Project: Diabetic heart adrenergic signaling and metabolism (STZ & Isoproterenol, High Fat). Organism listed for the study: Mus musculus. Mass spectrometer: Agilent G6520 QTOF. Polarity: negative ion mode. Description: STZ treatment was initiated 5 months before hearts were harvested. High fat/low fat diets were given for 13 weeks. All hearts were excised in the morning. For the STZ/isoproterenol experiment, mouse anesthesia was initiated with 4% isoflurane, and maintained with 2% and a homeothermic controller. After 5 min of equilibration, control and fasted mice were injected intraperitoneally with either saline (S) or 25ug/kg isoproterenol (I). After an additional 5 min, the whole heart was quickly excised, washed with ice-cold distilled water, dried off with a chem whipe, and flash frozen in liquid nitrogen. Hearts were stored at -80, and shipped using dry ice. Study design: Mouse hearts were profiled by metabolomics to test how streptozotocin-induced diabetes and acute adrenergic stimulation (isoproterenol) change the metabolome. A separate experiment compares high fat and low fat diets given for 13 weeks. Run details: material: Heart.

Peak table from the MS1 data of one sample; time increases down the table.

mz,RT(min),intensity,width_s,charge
247.048,22.41,1.0e3,9,-
412.827,22.41,9.3e2,43,-
316.886,22.42,8.5e2,15,-
290.907,22.46,1.0e3,24,-
247.045,22.47,1.4e3,9,-
488.282,22.47,9.5e2,20,-
432.267,22.51,7.7e2,17,-
578.819,22.51,7.1e2,11,-
289.911,22.52,1.2e3,24,-
416.270,22.52,6.9e2,38,-
138.940,22.54,9.6e2,13,-
473.273,22.54,8.1e2,32,-
462.269,22.54,7.1e2,21,-
294.891,22.56,1.5e3,56,-
246.960,22.57,1.5e3,9,-
228.948,22.61,1.2e3,8,-
150.971,22.61,1.1e3,10,-
138.937,22.61,1.0e3,11,-
325.013,22.61,8.0e2,13,-
478.885,22.62,1.3e3,10,-
390.253,22.62,1.1e3,31,-
247.046,22.64,1.5e3,62,-
188.951,22.64,1.0e3,7,-
313.907,22.64,9.6e2,20,-
176.981,22.64,8.2e2,9,-
188.945,22.66,7.1e2,15,-
235.924,22.67,1.1e3,52,-
116.930,22.72,1.1e3,10,-
477.274,22.74,8.6e2,35,-
235.925,22.74,8.5e2,58,-
325.019,22.76,7.8e2,6,-
275.108,22.77,1.1e3,75,-
456.834,22.77,8.2e2,31,-
432.263,22.77,7.8e2,19,-
134.974,22.79,7.2e2,22,-
275.220,22.80,1.5e3,15,-
365.896,22.82,7.2e2,18,-
423.276,22.84,9.4e2,66,1
380.903,22.85,1.2e3,47,-
462.276,22.85,7.8e2,10,-
255.235,22.85,6.9e2,14,-
325.024,22.87,7.7e2,15,-
314.905,22.89,1.5e3,8,-
138.940,22.89,1.2e3,28,-
365.890,22.89,9.6e2,26,-
192.070,22.89,7.3e2,20,-
316.885,22.90,8.2e2,32,-
462.269,22.92,7.3e2,16,-
191.021,22.94,9.2e2,51,-
233.045,22.95,1.5e3,16,-
273.886,22.95,7.5e2,17,-
254.960,22.99,1.0e3,36,-
275.219,23.02,1.3e3,9,-
146.029,23.04,8.7e2,60,-
332.915,23.04,7.7e2,79,-
176.922,23.05,9.9e2,15,-
276.932,23.07,1.2e3,20,-
273.884,23.10,9.5e2,26,-
325.020,23.12,7.6e2,30,-
138.943,23.17,1.0e3,10,-
176.982,23.17,8.1e2,15,-
475.844,23.17,7.4e2,62,-
332.910,23.19,8.1e2,8,-
195.908,23.19,6.8e2,8,-
711.941,23.20,7.0e2,77,-
268.904,23.22,1.0e3,11,-
208.073,23.24,8.1e2,12,-
120.036,23.24,7.1e2,13,-
276.934,23.25,9.5e2,9,-
380.909,23.27,8.5e2,9,-
173.077,23.27,7.9e2,238,-
435.280,23.27,7.4e2,29,-
488.286,23.27,7.3e2,85,-
477.269,23.29,8.9e2,30,-
503.998,23.30,1.4e3,11,-
456.832,23.30,1.2e3,32,-
177.043,23.30,8.2e2,17,-
264.008,23.30,7.1e2,49,-
290.908,23.32,8.6e2,19,-
514.947,23.32,7.7e2,23,3
534.810,23.34,1.4e3,56,1
290.902,23.34,1.0e3,16,-
313.910,23.37,1.1e3,44,-
578.817,23.37,8.8e2,40,-
188.940,23.37,7.3e2,31,-
365.890,23.39,8.6e2,29,-
116.929,23.39,8.1e2,6,-
176.923,23.40,1.0e3,7,-
332.916,23.40,9.3e2,46,-
270.896,23.40,7.4e2,7,-
233.045,23.42,1.2e3,15,-
456.836,23.43,1.1e3,10,-
152.940,23.43,8.2e2,45,-
447.276,23.47,1.1e3,116,-
360.969,23.52,1.5e3,12,-
366.992,23.52,1.1e3,11,-
177.039,23.52,9.8e2,16,-
316.883,23.52,8.2e2,12,-
441.872,23.52,7.7e2,83,-
442.869,23.53,1.0e3,56,-
